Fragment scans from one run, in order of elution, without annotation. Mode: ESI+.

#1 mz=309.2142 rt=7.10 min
strong (>30%): 104.109 104.908 112.990 119.083 120.940 125.059 137.057 138.072 162.944 166.064 172.956 175.107 184.066 184.149 195.091 201.899 209.080 217.055 220.077 224.107 248.926 269.919

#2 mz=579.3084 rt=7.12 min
strong (>30%): 270.317 301.142 301.220
medium (5-30%): 104.109 187.115 209.149 260.198 269.082 275.054 279.155 286.300 302.148 311.217 323.236 391.316 396.045 449.222 478.372 479.285 519.366 526.699 576.412

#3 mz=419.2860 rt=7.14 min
strong (>30%): 123.042 140.143 149.025 158.068 166.053 171.058 190.932 200.099 211.050 217.128 253.025 263.160 279.155 293.099 294.132 298.869 307.156 347.187 380.302 384.966 416.739 417.301

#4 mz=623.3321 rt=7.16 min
strong (>30%): 265.010 283.019 341.303 443.254 461.264
medium (5-30%): 176.992 184.074 203.053 246.111 267.007 282.210 295.052 295.842 342.313 357.049 381.296 382.313 401.654 444.252 462.269 605.309 606.308

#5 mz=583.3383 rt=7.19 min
strong (>30%): 155.011 156.010 267.269 341.303
medium (5-30%): 109.029 123.084 125.066 167.176 173.061 215.106 220.931 293.169 315.196 317.062 319.163 375.250 384.198 459.213 477.244 505.186 581.347 581.391

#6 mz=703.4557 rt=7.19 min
strong (>30%): 363.215
medium (5-30%): 106.049 123.044 123.119 184.928 268.120 268.293 291.115 302.971 355.241 364.168 364.216 365.160 365.187 366.197 375.251 378.237 379.221 420.182 445.292 477.230 533.211

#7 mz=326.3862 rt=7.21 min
strong (>30%): 186.220
medium (5-30%): 77.100 105.069 107.047 115.002 121.065 128.894 138.100 144.914 149.100 161.098 165.813 172.948 184.157 207.062 214.255 229.976 241.926 255.004 286.307 287.211 298.085

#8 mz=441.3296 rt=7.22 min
strong (>30%): 105.073 119.119 123.049 123.084 143.070 150.045 172.088 175.120 182.129 184.068 198.021 213.004 221.123 227.130 234.109 243.188 258.884 273.238 344.164 367.262 392.099 415.193

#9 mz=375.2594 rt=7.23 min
strong (>30%): 119.083 154.938 163.013 169.101 170.915 184.076 187.026 187.153 232.989 249.113 267.947 271.133 272.798 291.116 295.941 315.153 315.193 317.174 319.194 325.159 347.863 350.183

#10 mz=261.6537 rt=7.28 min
strong (>30%): 107.090 118.924 120.956 136.929 154.942 159.086 172.954 184.143 185.079 192.961 194.986 196.925 200.928 205.119 210.967 243.971
medium (5-30%): 151.107 157.034 162.957 167.055 214.990 224.999

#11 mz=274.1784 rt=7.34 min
strong (>30%): 118.921 136.931 154.940 162.949 172.948 192.956 210.969
medium (5-30%): 100.055 104.086 114.050 137.068 143.073 149.071 156.974 180.956 184.003 190.952 196.947 198.969 228.982 247.120 249.039

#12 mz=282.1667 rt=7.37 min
strong (>30%): 134.001 136.926 143.034 149.030 156.974 161.153 162.947 168.977 171.820 172.959 176.976 180.954 192.957 194.083 195.000 198.963 208.074 233.050 235.063 236.977 250.064 265.079

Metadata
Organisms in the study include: Acropora, Porites
MS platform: maXis
Extract: 70% methanol
Transect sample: A
Material: coral or algae tissue disc
Setting: Starbuck island
Method: maXis qTOF positive mode
Dataset: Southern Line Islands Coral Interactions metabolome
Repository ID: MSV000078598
